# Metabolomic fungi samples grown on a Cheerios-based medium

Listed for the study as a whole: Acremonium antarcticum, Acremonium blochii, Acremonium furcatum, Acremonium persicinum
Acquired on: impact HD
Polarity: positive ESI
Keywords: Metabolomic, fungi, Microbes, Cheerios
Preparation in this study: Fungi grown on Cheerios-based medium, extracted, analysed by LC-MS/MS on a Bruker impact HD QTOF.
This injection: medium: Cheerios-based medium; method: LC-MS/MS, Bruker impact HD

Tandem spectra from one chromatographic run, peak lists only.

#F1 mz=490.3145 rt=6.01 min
MZ	height %
490.3150	100.0
488.3004	20.6
487.3618	5.9
434.2508	5.2
435.2550	3.4
488.3644	3.0
123.0435	2.8
432.2396	2.7
447.2913	2.2
183.0673	2.1

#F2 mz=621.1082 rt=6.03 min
MZ	height %
284.1056	100.0
285.1083	14.2
269.0820	6.6
540.0065	5.0
558.0198	1.9
286.1107	1.9
477.9915	1.8
123.0426	1.6
475.9953	1.5
241.0860	1.2

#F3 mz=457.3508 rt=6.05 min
MZ	height %
457.3509	100.0
123.0425	13.0
209.0791	7.1
181.0849	6.8
137.0592	5.1
255.1189	5.1
267.1200	4.3
197.0794	4.1
237.1109	4.1
193.0864	3.9

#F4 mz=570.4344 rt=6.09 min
MZ	height %
256.1168	100.0
257.1194	17.9
570.4351	17.8
258.1304	12.7
241.0940	4.9
123.0427	1.9
259.1337	1.8
227.0766	1.6
137.0582	1.4
228.0835	1.4

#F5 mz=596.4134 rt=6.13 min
MZ	height %
596.4144	100.0
472.3245	27.4
473.3297	7.9
272.1126	7.7
300.1066	6.5
123.0428	3.5
474.3264	3.0
181.0834	3.0
230.1007	2.9
295.1530	2.8

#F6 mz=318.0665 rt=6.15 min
MZ	height %
303.0435	100.0
275.0486	85.4
318.0665	40.8
305.0399	34.7
277.0451	25.3
304.0465	21.5
276.0505	13.2
260.0246	6.2
267.0697	5.4
232.0291	4.2

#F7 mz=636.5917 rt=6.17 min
MZ	height %
618.5818	100.0
619.5845	45.0
622.6144	16.6
620.5891	15.8
604.6014	8.1
329.1577	7.0
634.5786	6.5
602.5844	5.7
321.1841	5.2
534.5297	4.8

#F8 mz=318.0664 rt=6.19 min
MZ	height %
303.0444	100.0
275.0468	70.7
318.0667	40.5
305.0392	25.2
277.0450	19.9
304.0443	13.4
276.0529	8.8
240.0744	5.8
267.0666	5.2
232.0271	5.0

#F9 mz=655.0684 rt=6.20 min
MZ	height %
318.0663	100.0
320.0641	26.8
319.0700	17.3
303.0423	7.5
321.0674	3.4
305.0411	2.0
304.0470	1.1

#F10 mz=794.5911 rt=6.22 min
MZ	height %
340.3589	100.0
341.3614	22.7
322.3484	12.7
794.5933	7.4
395.2224	4.2
437.2332	3.5
323.3510	2.6
342.3637	2.4
219.1375	1.4
255.1226	1.3

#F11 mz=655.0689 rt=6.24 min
MZ	height %
318.0668	100.0
653.3898	31.1
653.4204	28.5
118.1226	27.0
374.3073	25.7
209.0812	22.3
123.0420	20.7
319.0698	18.2
295.1523	17.7
137.0601	17.7

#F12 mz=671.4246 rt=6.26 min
MZ	height %
671.4241	100.0
360.2155	39.0
407.2423	37.0
408.2455	9.5
361.2196	8.3
615.3594	4.5
151.0734	2.4
123.0436	2.4
137.0591	2.2
285.1118	2.1
